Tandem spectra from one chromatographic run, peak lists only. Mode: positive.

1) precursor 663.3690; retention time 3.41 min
peak_mz | Relative intensity %
663.3626 | 100
652.3644 | 15
660.3631 | 15
572.4057 | 12
178.1201 | 12
645.3314 | 10
535.8795 | 10
661.3372 | 9
393.2198 | 9
656.3414 | 9

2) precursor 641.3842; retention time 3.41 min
peak_mz | Relative intensity %
133.0841 | 100
89.0601 | 49
131.0679 | 40
177.1114 | 34
602.0222 | 34
504.2824 | 30
265.1570 | 26
266.1065 | 26
443.0340 | 24
390.2693 | 23

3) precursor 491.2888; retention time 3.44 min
peak_mz | Relative intensity %
491.2821 | 100
489.2633 | 16
474.2368 | 13
389.9410 | 13
375.1766 | 12
378.0851 | 12
446.1045 | 10
467.1993 | 10
468.1845 | 10
277.9972 | 9

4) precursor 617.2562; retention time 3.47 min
peak_mz | Relative intensity %
617.2601 | 100
540.0048 | 70
475.9897 | 35
247.9315 | 33
393.9669 | 29
212.9154 | 27
558.0211 | 26
274.9331 | 25
413.9818 | 22
289.9426 | 20

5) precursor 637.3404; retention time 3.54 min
peak_mz | Relative intensity %
637.3459 | 100
635.3201 | 16
635.3605 | 16
362.2224 | 11
222.1195 | 11
513.2274 | 10
546.1405 | 10
405.1392 | 10
607.6137 | 10
403.1450 | 10

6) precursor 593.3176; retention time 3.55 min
peak_mz | Relative intensity %
593.3097 | 100
184.0725 | 14
131.0872 | 11
434.9477 | 11
317.1706 | 11
584.9650 | 10
590.2652 | 9
360.0734 | 9
371.1187 | 8
184.0965 | 8

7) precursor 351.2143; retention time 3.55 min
peak_mz | Relative intensity %
351.2159 | 100
349.1923 | 24
265.0997 | 15
333.2084 | 12
340.2032 | 9
333.1661 | 9
267.1403 | 7
287.0713 | 7
189.9320 | 7
182.0331 | 7

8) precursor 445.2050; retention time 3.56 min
peak_mz | Relative intensity %
445.2047 | 100
443.2217 | 21
443.1072 | 8
181.0493 | 8
265.1429 | 8
443.2754 | 8
135.0702 | 7
166.0899 | 7
372.1059 | 7
438.2191 | 7

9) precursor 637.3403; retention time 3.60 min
peak_mz | Relative intensity %
637.3365 | 100
635.3566 | 12
443.1068 | 7
540.0058 | 7
217.1038 | 6
282.9958 | 6
399.0766 | 6
635.3079 | 6
444.7146 | 5
488.9740 | 5

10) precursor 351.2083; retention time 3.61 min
peak_mz | Relative intensity %
349.1968 | 100
343.1207 | 38
217.1228 | 28
240.0554 | 28
251.9791 | 28
272.0870 | 28
209.1378 | 26
250.1536 | 26
203.0950 | 25
329.0063 | 25

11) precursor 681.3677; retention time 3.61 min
peak_mz | Relative intensity %
681.3661 | 100
205.0627 | 8
224.0351 | 7
239.0583 | 7
190.9464 | 7
324.1259 | 7
622.0253 | 7
678.8646 | 6
177.1165 | 6
343.1279 | 6

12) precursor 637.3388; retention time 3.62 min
peak_mz | Relative intensity %
637.3470 | 100
592.8087 | 15
521.1420 | 13
618.3256 | 13
246.1235 | 12
203.1116 | 12
635.3559 | 12
411.1576 | 12
581.2806 | 11
588.7886 | 11

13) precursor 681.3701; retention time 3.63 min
peak_mz | Relative intensity %
681.3688 | 100
678.9536 | 10
389.8471 | 10
218.0813 | 9
247.1438 | 9
81.0728 | 8
502.1416 | 8
662.9469 | 8
330.1051 | 8
515.9699 | 8

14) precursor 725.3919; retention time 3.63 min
peak_mz | Relative intensity %
725.3904 | 100
666.2101 | 11
439.0057 | 10
706.1472 | 10
521.0939 | 9
723.3936 | 9
256.9685 | 9
406.1248 | 9
612.0268 | 9
89.0599 | 8

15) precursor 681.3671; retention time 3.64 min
peak_mz | Relative intensity %
681.3697 | 100
193.9850 | 5
530.0160 | 5
492.6535 | 4
451.2689 | 4
271.0928 | 4
346.0847 | 4
375.2169 | 4
387.0504 | 4
340.0207 | 4

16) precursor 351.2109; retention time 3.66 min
peak_mz | Relative intensity %
351.2111 | 100
349.1805 | 15
333.2022 | 8
125.0994 | 5
127.0400 | 5
315.0024 | 5
142.0916 | 5
189.9345 | 4
329.0671 | 4
136.0884 | 4

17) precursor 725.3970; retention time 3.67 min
peak_mz | Relative intensity %
725.3961 | 100
279.9550 | 5
218.1230 | 5
624.0166 | 4
195.1246 | 4
549.6628 | 4
207.0076 | 4
271.0379 | 4
706.3362 | 4
354.1194 | 3

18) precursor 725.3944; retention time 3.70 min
peak_mz | Relative intensity %
725.3896 | 100
718.3732 | 12
528.0985 | 11
722.1827 | 10
265.0598 | 9
385.6804 | 9
627.3937 | 9
177.0598 | 9
467.4120 | 8
606.0463 | 8

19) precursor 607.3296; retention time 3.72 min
peak_mz | Relative intensity %
607.3309 | 100
493.5558 | 4
605.1927 | 4
284.3205 | 4
471.6646 | 3
525.2095 | 3
471.0175 | 3
510.0550 | 3
184.0719 | 3
290.1276 | 3

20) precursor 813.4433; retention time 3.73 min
peak_mz | Relative intensity %
813.4447 | 100
487.1971 | 6
625.3321 | 5
626.1630 | 5
422.1530 | 4
626.3318 | 4
321.1600 | 4
595.8756 | 4
681.2451 | 4
709.2502 | 4

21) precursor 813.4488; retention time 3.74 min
peak_mz | Relative intensity %
813.4445 | 100
811.4494 | 5
246.1178 | 4
627.2956 | 4
422.1179 | 4
781.6323 | 4
625.3566 | 4
766.1794 | 3
398.9807 | 3
516.9963 | 3

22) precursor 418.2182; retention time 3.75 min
peak_mz | Relative intensity %
418.2165 | 100
121.0742 | 24
416.2277 | 14
247.1038 | 13
409.7473 | 13
225.0638 | 12
99.0480 | 11
294.1118 | 11
373.1187 | 10
179.1101 | 10

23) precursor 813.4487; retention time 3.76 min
peak_mz | Relative intensity %
813.4504 | 100
811.4753 | 4
216.1355 | 3
810.4870 | 3
640.8545 | 3
771.1636 | 3
482.1376 | 2
437.0181 | 2
300.9996 | 2
608.2348 | 2

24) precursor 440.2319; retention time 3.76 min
peak_mz | Relative intensity %
440.2325 | 100
437.7222 | 24
437.1915 | 15
174.1062 | 13
86.0980 | 12
438.2669 | 12
296.9742 | 12
437.2982 | 11
327.1765 | 11
438.3223 | 11

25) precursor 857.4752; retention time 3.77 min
peak_mz | Relative intensity %
857.4752 | 100
233.0741 | 4
215.1264 | 3
644.0071 | 3
468.1977 | 3
836.4067 | 3
855.4637 | 3
792.7855 | 2
799.5760 | 2
503.6880 | 2

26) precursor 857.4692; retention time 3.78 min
peak_mz | Relative intensity %
857.4708 | 100
840.3021 | 4
660.9966 | 4
537.1511 | 3
854.5168 | 3
164.0954 | 3
398.2659 | 3
416.9639 | 3
693.9342 | 2
470.5060 | 2

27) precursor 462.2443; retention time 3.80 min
peak_mz | Relative intensity %
462.2447 | 100
459.2567 | 10
215.1256 | 9
133.0836 | 8
459.7275 | 8
121.0729 | 5
85.0672 | 5
410.2357 | 4
124.0836 | 4
251.1562 | 4

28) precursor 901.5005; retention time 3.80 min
peak_mz | Relative intensity %
901.4973 | 100
670.3772 | 5
291.9214 | 4
317.9421 | 4
825.2690 | 4
169.0485 | 4
897.5640 | 3
291.1566 | 3
274.0202 | 3
526.0710 | 3

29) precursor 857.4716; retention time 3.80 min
peak_mz | Relative intensity %
857.4713 | 100
215.1216 | 8
145.0872 | 5
391.1132 | 5
278.9324 | 5
382.8076 | 5
622.0303 | 5
436.2393 | 4
434.4843 | 4
470.9852 | 4

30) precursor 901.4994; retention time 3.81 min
peak_mz | Relative intensity %
901.4990 | 100
713.3963 | 6
477.4489 | 4
629.0259 | 4
162.0635 | 4
898.7983 | 4
394.0479 | 4
897.4830 | 3
333.1218 | 3
483.0276 | 3

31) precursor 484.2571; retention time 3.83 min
peak_mz | Relative intensity %
484.2572 | 100
481.2516 | 16
464.2734 | 13
481.7476 | 13
482.2390 | 8
177.1113 | 6
464.7584 | 6
215.1334 | 5
333.1218 | 4
396.1996 | 4

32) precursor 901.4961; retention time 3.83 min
peak_mz | Relative intensity %
901.5007 | 100
215.1202 | 8
317.0261 | 8
684.0278 | 7
561.4810 | 6
579.9692 | 6
644.0165 | 6
412.0440 | 6
354.0793 | 6
693.2380 | 6

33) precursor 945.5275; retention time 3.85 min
peak_mz | Relative intensity %
945.5280 | 100
942.5698 | 9
547.0707 | 6
737.2317 | 6
216.9457 | 5
679.4612 | 5
906.5634 | 5
498.9691 | 5
647.1886 | 5
421.3394 | 5

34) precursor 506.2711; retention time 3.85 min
peak_mz | Relative intensity %
506.2664 | 100
503.7601 | 22
215.1246 | 14
503.2729 | 12
486.7589 | 11
421.9255 | 9
121.0822 | 8
504.2903 | 8
354.1539 | 7
344.0348 | 7

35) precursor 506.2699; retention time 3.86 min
peak_mz | Relative intensity %
506.2698 | 100
503.2691 | 18
486.2778 | 11
486.7823 | 8
215.1248 | 8
504.2855 | 7
503.7689 | 6
335.1272 | 6
89.0616 | 6
177.2242 | 5

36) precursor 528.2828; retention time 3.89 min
peak_mz | Relative intensity %
528.2825 | 100
525.7766 | 13
508.7856 | 11
508.2876 | 11
525.2755 | 8
215.1223 | 6
189.1121 | 4
526.2670 | 4
133.0859 | 3
216.1295 | 3

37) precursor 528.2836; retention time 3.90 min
peak_mz | Relative intensity %
528.2846 | 100
508.2862 | 15
525.2787 | 14
215.1262 | 9
133.0871 | 8
525.7705 | 7
526.2759 | 6
508.7828 | 5
89.0592 | 4
125.0919 | 4

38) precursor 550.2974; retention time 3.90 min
peak_mz | Relative intensity %
550.2958 | 100
530.3000 | 8
307.1280 | 8
215.1303 | 7
89.0607 | 7
420.7283 | 6
353.0844 | 5
455.7690 | 5
508.7923 | 5
357.9820 | 5

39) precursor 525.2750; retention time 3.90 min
peak_mz | Relative intensity %
525.2737 | 100
508.2897 | 55
133.0872 | 46
215.1261 | 45
216.1306 | 35
522.3101 | 27
504.5918 | 24
523.7587 | 24
189.1109 | 22
333.1317 | 22

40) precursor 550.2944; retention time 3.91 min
peak_mz | Relative intensity %
550.2987 | 100
547.7867 | 20
530.3033 | 14
547.2881 | 13
215.1242 | 10
548.2825 | 10
547.8195 | 9
464.2610 | 5
530.7979 | 5
133.0844 | 4

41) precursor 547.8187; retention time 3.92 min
peak_mz | Relative intensity %
530.2978 | 100
215.1242 | 50
539.2999 | 47
545.3062 | 40
158.0908 | 39
89.0593 | 36
190.1157 | 29
273.1532 | 27
449.0101 | 27
241.1465 | 26

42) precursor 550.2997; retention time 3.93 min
peak_mz | Relative intensity %
550.2966 | 100
530.8017 | 14
215.1272 | 14
547.2910 | 13
530.3007 | 9
548.2840 | 9
216.1298 | 6
547.7791 | 6
133.0883 | 6
548.7750 | 4

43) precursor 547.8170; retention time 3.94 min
peak_mz | Relative intensity %
215.1300 | 100
545.2639 | 55
530.2983 | 50
432.2561 | 46
535.2340 | 45
530.8159 | 45
545.3232 | 44
89.0598 | 40
259.1551 | 37
177.1122 | 36

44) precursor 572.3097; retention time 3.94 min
peak_mz | Relative intensity %
572.3100 | 100
569.2960 | 9
569.7939 | 9
215.1243 | 6
552.3142 | 5
552.8173 | 5
570.7960 | 5
570.2943 | 4
484.2505 | 3
542.2631 | 3

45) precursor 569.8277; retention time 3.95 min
peak_mz | Relative intensity %
552.3094 | 100
133.0891 | 69
215.1310 | 68
569.8272 | 61
552.8184 | 48
349.1876 | 47
561.3044 | 43
177.1104 | 39
257.1534 | 39
449.7172 | 39

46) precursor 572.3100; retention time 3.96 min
peak_mz | Relative intensity %
572.3102 | 100
215.1298 | 11
569.8303 | 8
569.2930 | 8
552.3145 | 6
133.0854 | 6
303.1786 | 5
175.0938 | 5
476.7681 | 4
570.3005 | 4

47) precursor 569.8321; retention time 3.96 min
peak_mz | Relative intensity %
215.1250 | 100
133.0849 | 61
89.0600 | 41
552.8138 | 24
380.0663 | 24
185.1186 | 21
189.1105 | 21
471.4866 | 19
212.0194 | 18
454.5212 | 18

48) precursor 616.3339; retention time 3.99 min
peak_mz | Relative intensity %
616.3357 | 100
267.9403 | 14
247.9322 | 14
413.9744 | 11
245.9358 | 10
393.9697 | 10
613.8578 | 9
540.0058 | 8
331.9536 | 7
614.3472 | 7

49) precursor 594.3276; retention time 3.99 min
peak_mz | Relative intensity %
594.3225 | 100
215.1245 | 19
591.3126 | 15
574.3342 | 10
592.3116 | 9
175.0726 | 9
259.0931 | 9
216.1224 | 8
241.0790 | 8
506.2661 | 7

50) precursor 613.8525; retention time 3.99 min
peak_mz | Relative intensity %
89.0614 | 100
215.1215 | 98
596.3419 | 97
227.0515 | 79
451.2102 | 72
259.1278 | 69
611.3514 | 66
302.1370 | 59
391.2265 | 56
597.2389 | 56

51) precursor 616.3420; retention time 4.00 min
peak_mz | Relative intensity %
616.3373 | 100
212.9142 | 20
331.9534 | 19
247.9375 | 15
243.9394 | 14
215.1273 | 14
289.9405 | 13
477.9866 | 13
309.9504 | 12
393.9753 | 11

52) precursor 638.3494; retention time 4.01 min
peak_mz | Relative intensity %
638.3529 | 100
635.3368 | 27
635.3813 | 16
636.3763 | 16
215.1241 | 14
89.0582 | 12
618.3446 | 12
463.2542 | 10
635.8427 | 10
219.0223 | 10

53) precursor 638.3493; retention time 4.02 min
peak_mz | Relative intensity %
638.3443 | 100
215.1258 | 22
635.3616 | 12
635.8506 | 11
636.3619 | 8
127.0746 | 7
397.0327 | 7
618.0549 | 7
166.0923 | 7
216.1254 | 7

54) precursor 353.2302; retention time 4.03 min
peak_mz | Relative intensity %
353.2287 | 100
187.1198 | 12
351.2170 | 12
309.0762 | 7
175.9918 | 7
227.1095 | 6
261.1260 | 6
123.0824 | 6
149.0777 | 6
253.1332 | 5

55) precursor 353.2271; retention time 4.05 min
peak_mz | Relative intensity %
353.2320 | 100
187.1246 | 13
273.8234 | 13
351.2063 | 11
340.3829 | 10
113.0934 | 10
329.0867 | 10
348.6979 | 9
297.0105 | 9
187.0323 | 8

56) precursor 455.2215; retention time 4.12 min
peak_mz | Relative intensity %
455.2236 | 100
259.8560 | 11
302.8712 | 10
320.1320 | 10
211.0937 | 10
441.5076 | 9
140.1066 | 9
201.0887 | 9
227.1252 | 9
95.0839 | 9

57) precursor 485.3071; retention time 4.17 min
peak_mz | Relative intensity %
485.3057 | 100
483.2589 | 13
418.0876 | 12
317.0648 | 11
143.0778 | 8
482.2910 | 8
380.9752 | 8
449.0616 | 8
267.1415 | 7
109.0620 | 7

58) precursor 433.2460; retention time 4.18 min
peak_mz | Relative intensity %
415.2312 | 100
227.1257 | 82
245.1393 | 52
397.2161 | 26
171.1023 | 24
125.0956 | 22
97.1020 | 22
228.1306 | 21
189.1117 | 18
431.2394 | 17

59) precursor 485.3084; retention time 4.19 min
peak_mz | Relative intensity %
485.3077 | 100
483.2592 | 12
401.2001 | 10
246.9822 | 9
483.2878 | 9
457.0728 | 9
461.1622 | 9
364.0950 | 9
413.1123 | 7
437.0135 | 7

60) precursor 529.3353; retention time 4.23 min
peak_mz | Relative intensity %
529.3356 | 100
496.2090 | 8
166.0871 | 8
276.1518 | 8
527.3337 | 8
301.1799 | 7
255.0914 | 7
527.2448 | 7
392.8445 | 7
526.4143 | 7

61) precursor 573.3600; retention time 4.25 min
peak_mz | Relative intensity %
573.3588 | 100
571.3309 | 11
213.1459 | 7
377.1940 | 7
341.0156 | 6
135.0778 | 6
276.1544 | 6
554.4572 | 6
121.0609 | 6
233.0639 | 6

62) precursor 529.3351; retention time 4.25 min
peak_mz | Relative intensity %
529.3370 | 100
527.3193 | 23
526.7901 | 17
461.1442 | 12
479.0269 | 10
228.0642 | 10
373.1389 | 10
234.1404 | 9
229.1392 | 9
281.0514 | 9

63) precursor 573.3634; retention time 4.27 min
peak_mz | Relative intensity %
573.3617 | 100
571.2867 | 14
571.3370 | 7
177.1134 | 6
521.0349 | 6
275.1799 | 5
553.3776 | 5
481.2429 | 5
133.0973 | 5
530.1490 | 5

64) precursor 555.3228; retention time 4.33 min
peak_mz | Relative intensity %
555.3206 | 100
184.0771 | 25
553.2980 | 16
197.9706 | 15
199.1291 | 15
544.6943 | 14
405.2159 | 13
203.9908 | 13
553.3294 | 13
471.5541 | 12

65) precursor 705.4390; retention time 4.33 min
peak_mz | Relative intensity %
644.0127 | 100
705.4406 | 41
645.0135 | 14
103.0395 | 10
507.4204 | 9
261.9587 | 8
457.7528 | 8
512.7384 | 8
317.1602 | 8
665.4950 | 8

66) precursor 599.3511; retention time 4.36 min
peak_mz | Relative intensity %
599.3535 | 100
588.8413 | 25
597.3644 | 21
596.3500 | 20
580.2137 | 19
317.3396 | 17
321.0303 | 17
367.2208 | 16
597.3314 | 16
596.8337 | 15

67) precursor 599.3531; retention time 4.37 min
peak_mz | Relative intensity %
599.3498 | 100
596.3430 | 34
596.8433 | 15
597.3451 | 14
352.1685 | 11
508.2974 | 10
133.0974 | 9
524.0525 | 9
538.2958 | 9
447.1543 | 9

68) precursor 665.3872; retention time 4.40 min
peak_mz | Relative intensity %
665.3945 | 100
663.4047 | 17
617.3408 | 14
495.7449 | 13
587.3251 | 12
155.0979 | 11
435.1276 | 11
502.0078 | 11
253.1066 | 10
129.0684 | 9

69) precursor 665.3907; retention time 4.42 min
peak_mz | Relative intensity %
665.3889 | 100
662.3653 | 16
662.8730 | 16
644.3147 | 13
170.0299 | 11
192.1384 | 11
321.2334 | 11
339.2215 | 10
404.1297 | 10
608.8444 | 10

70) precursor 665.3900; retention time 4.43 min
peak_mz | Relative intensity %
665.3894 | 100
662.8778 | 29
663.3846 | 21
662.3821 | 20
663.8820 | 15
662.3623 | 15
335.2091 | 14
627.3998 | 14
280.1581 | 12
362.7176 | 12

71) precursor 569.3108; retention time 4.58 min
peak_mz | Relative intensity %
567.2953 | 100
133.0899 | 79
566.3829 | 75
491.2198 | 67
125.0933 | 66
237.1316 | 52
526.9186 | 51
246.9492 | 48
215.1236 | 46
534.5234 | 46

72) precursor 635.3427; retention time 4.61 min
peak_mz | Relative intensity %
635.3409 | 100
215.1300 | 31
633.3571 | 24
633.3887 | 20
632.3345 | 20
632.8386 | 13
622.0352 | 8
625.9843 | 8
303.1880 | 8
411.2365 | 8

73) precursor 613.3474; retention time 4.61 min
peak_mz | Relative intensity %
215.1277 | 100
610.8314 | 54
610.3088 | 48
125.0968 | 36
469.1995 | 33
133.0720 | 32
323.1840 | 32
236.0316 | 29
101.0666 | 29
189.1187 | 29

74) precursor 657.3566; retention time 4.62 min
peak_mz | Relative intensity %
657.3635 | 100
654.8760 | 17
215.1285 | 16
398.0560 | 15
177.1080 | 14
655.8367 | 12
448.7796 | 11
468.1686 | 11
540.0026 | 11
451.4911 | 10

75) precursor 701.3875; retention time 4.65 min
peak_mz | Relative intensity %
701.3898 | 100
644.0156 | 31
215.1261 | 28
645.0098 | 21
699.3828 | 17
189.1080 | 15
699.3549 | 14
133.0869 | 13
510.1601 | 12
153.0896 | 12

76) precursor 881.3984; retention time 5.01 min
peak_mz | Relative intensity %
467.1918 | 100
437.1923 | 51
468.1962 | 31
438.1955 | 16
439.2065 | 11
469.1906 | 7
407.1623 | 7
783.5046 | 5
121.1025 | 5
184.0466 | 5

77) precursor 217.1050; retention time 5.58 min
peak_mz | Relative intensity %
217.1054 | 100
155.1155 | 13
183.1148 | 10
174.9948 | 9
176.9267 | 9
200.0378 | 9
185.1021 | 9
202.0964 | 9
188.0017 | 8
193.0007 | 6

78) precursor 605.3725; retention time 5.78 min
peak_mz | Relative intensity %
605.3714 | 100
603.8605 | 20
602.4025 | 18
135.1153 | 12
249.0058 | 11
584.3522 | 11
603.3466 | 11
106.0650 | 10
465.2422 | 10
513.9623 | 10

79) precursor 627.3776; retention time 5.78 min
peak_mz | Relative intensity %
627.3843 | 100
624.0303 | 44
624.3716 | 27
625.3634 | 15
607.3526 | 13
283.1674 | 12
542.0009 | 12
310.9516 | 12
153.1292 | 11
175.0939 | 10

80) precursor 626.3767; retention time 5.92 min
peak_mz | Relative intensity %
623.0295 | 100
624.0334 | 34
541.0037 | 11
622.0281 | 9
626.3679 | 7
478.9886 | 5
331.9556 | 5
455.9820 | 5
623.7260 | 5
289.9434 | 5

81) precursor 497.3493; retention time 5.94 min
peak_mz | Relative intensity %
497.3431 | 100
421.8588 | 13
307.2668 | 11
495.3000 | 10
447.6933 | 9
494.2861 | 9
461.8577 | 9
455.4063 | 9
476.7184 | 9
231.1798 | 8

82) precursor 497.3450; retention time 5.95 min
peak_mz | Relative intensity %
497.3462 | 100
184.0756 | 20
494.3078 | 15
199.0370 | 12
141.0887 | 11
145.1098 | 10
311.2162 | 10
494.8018 | 9
495.3379 | 9
171.0835 | 9

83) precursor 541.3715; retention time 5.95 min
peak_mz | Relative intensity %
541.3693 | 100
539.3361 | 21
539.2739 | 16
133.0915 | 12
393.0533 | 10
265.0744 | 10
428.2872 | 10
291.1932 | 9
189.1115 | 9
215.1230 | 8

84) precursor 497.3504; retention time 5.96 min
peak_mz | Relative intensity %
497.3442 | 100
184.0723 | 28
494.8140 | 17
494.2837 | 17
190.1202 | 13
337.9697 | 11
337.1719 | 11
401.2436 | 11
155.1168 | 10
425.0941 | 9

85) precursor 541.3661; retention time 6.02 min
peak_mz | Relative intensity %
541.3685 | 100
539.3223 | 18
538.3352 | 17
538.8223 | 17
539.3653 | 15
539.8056 | 14
169.0147 | 9
75.0421 | 9
477.9844 | 8
229.1577 | 8

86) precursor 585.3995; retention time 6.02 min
peak_mz | Relative intensity %
585.3969 | 100
582.3521 | 27
582.8451 | 18
325.2806 | 16
583.3589 | 15
340.1859 | 13
323.2551 | 12
163.0245 | 11
315.1231 | 10
557.1880 | 10

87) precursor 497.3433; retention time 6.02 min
peak_mz | Relative intensity %
497.3480 | 100
495.2841 | 30
494.2979 | 13
247.0512 | 9
184.0775 | 8
342.1909 | 8
208.9538 | 7
401.9941 | 7
89.0609 | 7
251.0900 | 7

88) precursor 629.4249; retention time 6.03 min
peak_mz | Relative intensity %
629.4259 | 100
626.3878 | 19
627.3717 | 18
590.2046 | 14
627.8765 | 13
622.4105 | 12
323.2585 | 11
107.0859 | 11
291.1882 | 9
574.9973 | 9

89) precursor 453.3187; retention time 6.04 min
peak_mz | Relative intensity %
453.3221 | 100
451.2610 | 22
451.7466 | 15
131.0508 | 11
336.0311 | 10
430.0602 | 10
360.7331 | 8
140.0364 | 7
294.9649 | 7
362.3860 | 7

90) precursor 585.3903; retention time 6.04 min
peak_mz | Relative intensity %
585.3958 | 100
583.3469 | 19
582.3598 | 14
307.2661 | 11
562.1665 | 9
228.0603 | 8
486.8111 | 8
83.0894 | 8
183.0807 | 8
558.0168 | 7

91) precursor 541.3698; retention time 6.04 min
peak_mz | Relative intensity %
541.3752 | 100
538.3229 | 18
89.0587 | 18
538.8191 | 12
539.3466 | 12
539.8352 | 11
227.2068 | 10
97.9880 | 9
520.1529 | 8
242.1276 | 8

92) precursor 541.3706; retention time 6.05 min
peak_mz | Relative intensity %
541.3703 | 100
538.3300 | 13
539.3698 | 8
539.3359 | 8
337.0091 | 8
453.6698 | 7
535.0125 | 7
538.8361 | 7
306.1747 | 6
331.1688 | 6

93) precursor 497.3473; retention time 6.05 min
peak_mz | Relative intensity %
497.3433 | 100
495.2878 | 15
177.1087 | 14
495.2134 | 12
438.7204 | 12
184.0781 | 11
165.0841 | 11
173.0822 | 10
476.2119 | 10
233.0721 | 9

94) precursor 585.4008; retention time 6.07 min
peak_mz | Relative intensity %
585.3937 | 100
583.3440 | 9
582.6641 | 7
212.0783 | 6
237.1328 | 6
248.9723 | 6
505.0925 | 6
555.2515 | 6
581.8753 | 6
488.8791 | 5

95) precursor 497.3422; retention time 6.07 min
peak_mz | Relative intensity %
497.3422 | 100
227.1996 | 11
184.0793 | 9
124.0816 | 8
197.9742 | 7
495.3240 | 6
383.9918 | 6
89.0589 | 6
336.0342 | 5
252.1297 | 5

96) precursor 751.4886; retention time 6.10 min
peak_mz | Relative intensity %
751.4799 | 100
749.4456 | 15
749.3873 | 13
482.0135 | 10
224.1320 | 10
437.2563 | 9
584.4998 | 9
349.1689 | 9
407.2168 | 9
323.1546 | 8

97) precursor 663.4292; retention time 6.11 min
peak_mz | Relative intensity %
663.4274 | 100
135.0800 | 7
277.0951 | 7
661.3438 | 6
187.0358 | 6
184.0725 | 5
394.0011 | 5
476.8928 | 5
505.2904 | 5
139.0725 | 5

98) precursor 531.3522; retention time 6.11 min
peak_mz | Relative intensity %
531.3456 | 100
343.2523 | 10
133.0976 | 9
260.0026 | 8
528.3093 | 7
331.1776 | 7
436.0921 | 7
529.3789 | 7
334.0374 | 6
233.0661 | 6

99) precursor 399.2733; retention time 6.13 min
peak_mz | Relative intensity %
399.2708 | 100
313.2106 | 12
135.0765 | 10
367.0028 | 10
321.0146 | 9
331.1573 | 9
397.2737 | 7
107.0853 | 6
375.9576 | 6
133.8224 | 6

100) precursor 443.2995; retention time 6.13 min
peak_mz | Relative intensity %
443.2985 | 100
441.3082 | 7
321.8244 | 7
121.0977 | 6
125.1173 | 6
310.6644 | 6
84.0454 | 6
412.1560 | 6
244.8522 | 6
383.1980 | 6

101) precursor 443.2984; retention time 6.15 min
peak_mz | Relative intensity %
443.2956 | 100
361.1879 | 6
441.2722 | 5
311.3194 | 5
88.0428 | 5
121.1003 | 4
173.1311 | 4
284.0265 | 4
385.1847 | 4
399.3002 | 4

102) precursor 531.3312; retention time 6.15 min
peak_mz | Relative intensity %
528.3560 | 100
529.3536 | 89
170.0999 | 77
519.3306 | 74
235.1314 | 70
250.2266 | 64
219.0948 | 60
323.1332 | 55
529.8195 | 55
528.8133 | 53

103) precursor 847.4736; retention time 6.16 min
peak_mz | Relative intensity %
847.4688 | 100
591.2320 | 16
845.5414 | 16
845.4551 | 10
185.1318 | 10
267.8611 | 9
685.4028 | 8
766.4998 | 8
319.0444 | 7
615.8317 | 7

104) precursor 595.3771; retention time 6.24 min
peak_mz | Relative intensity %
595.3830 | 100
593.3594 | 12
407.3340 | 8
418.2435 | 7
591.8817 | 7
184.0598 | 6
210.1181 | 6
290.1434 | 6
557.2895 | 6
134.9591 | 5

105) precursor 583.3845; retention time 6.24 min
peak_mz | Relative intensity %
583.3773 | 100
581.3408 | 10
211.0313 | 7
548.3516 | 7
552.2259 | 7
153.0697 | 7
163.0279 | 7
193.1588 | 6
235.1686 | 6
325.1302 | 6

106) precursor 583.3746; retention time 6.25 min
peak_mz | Relative intensity %
583.3770 | 100
420.1756 | 11
191.1456 | 10
290.1046 | 10
476.0059 | 10
485.8788 | 10
564.3667 | 9
310.3156 | 8
365.2692 | 8
375.1153 | 8

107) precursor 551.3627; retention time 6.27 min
peak_mz | Relative intensity %
83.0847 | 100
133.0856 | 98
207.0728 | 86
209.1005 | 79
151.1129 | 76
199.0258 | 76
243.1165 | 76
536.3201 | 76
493.0560 | 71
461.7701 | 69

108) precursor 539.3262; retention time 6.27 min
peak_mz | Relative intensity %
536.3286 | 100
243.1294 | 95
537.3049 | 91
462.4099 | 84
217.9816 | 77
492.9685 | 74
535.6599 | 74
423.5114 | 72
387.1860 | 70
537.3626 | 70

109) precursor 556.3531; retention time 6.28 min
peak_mz | Relative intensity %
556.3475 | 100
553.3398 | 41
554.3650 | 26
134.0920 | 15
188.1121 | 12
177.1128 | 11
553.8400 | 11
371.2434 | 8
411.2665 | 8
81.0700 | 7

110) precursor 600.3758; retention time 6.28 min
peak_mz | Relative intensity %
600.3762 | 100
597.3747 | 33
575.8630 | 16
559.2498 | 15
553.2532 | 12
593.3173 | 12
177.0992 | 11
332.7291 | 11
341.3017 | 11
484.1685 | 11

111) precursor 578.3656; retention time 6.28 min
peak_mz | Relative intensity %
578.3616 | 100
575.4194 | 14
576.4021 | 13
249.1026 | 11
575.6392 | 8
315.0834 | 7
323.2517 | 7
155.0972 | 7
347.1057 | 7
555.5838 | 7

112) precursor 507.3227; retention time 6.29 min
peak_mz | Relative intensity %
417.2218 | 100
283.1212 | 80
313.0565 | 72
355.2253 | 70
153.0974 | 68
219.0075 | 68
326.1720 | 68
123.0773 | 62
132.9919 | 62
496.7719 | 62

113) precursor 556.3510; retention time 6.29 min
peak_mz | Relative intensity %
556.3533 | 100
553.3503 | 8
554.3475 | 8
545.8624 | 6
553.3867 | 6
512.3204 | 5
260.9858 | 5
312.0659 | 5
317.2287 | 5
178.1230 | 4

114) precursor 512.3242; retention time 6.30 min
peak_mz | Relative intensity %
512.3264 | 100
89.0587 | 16
227.1267 | 15
133.0864 | 12
509.2801 | 10
177.1111 | 9
328.0132 | 8
385.1981 | 8
221.1345 | 8
250.0234 | 8

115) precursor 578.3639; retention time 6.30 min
peak_mz | Relative intensity %
578.3614 | 100
575.4146 | 27
133.0821 | 16
207.0931 | 14
567.3645 | 13
575.3604 | 12
576.4138 | 12
502.3429 | 11
360.2819 | 10
166.0912 | 9

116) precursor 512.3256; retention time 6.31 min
peak_mz | Relative intensity %
512.3225 | 100
177.1127 | 8
509.3370 | 7
133.0854 | 7
188.1021 | 6
509.8094 | 5
488.2479 | 5
342.2007 | 5
127.1392 | 4
414.9475 | 4

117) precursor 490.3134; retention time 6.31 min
peak_mz | Relative intensity %
133.0858 | 100
177.1113 | 96
487.2985 | 85
80.0530 | 63
487.3663 | 57
488.3663 | 57
487.8171 | 56
481.2587 | 48
178.1213 | 47
254.1461 | 46

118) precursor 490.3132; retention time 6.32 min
peak_mz | Relative intensity %
490.3114 | 100
89.0585 | 13
487.3049 | 6
487.3651 | 5
479.3254 | 4
188.1095 | 4
243.1537 | 4
487.8036 | 4
199.1162 | 3
488.3024 | 3
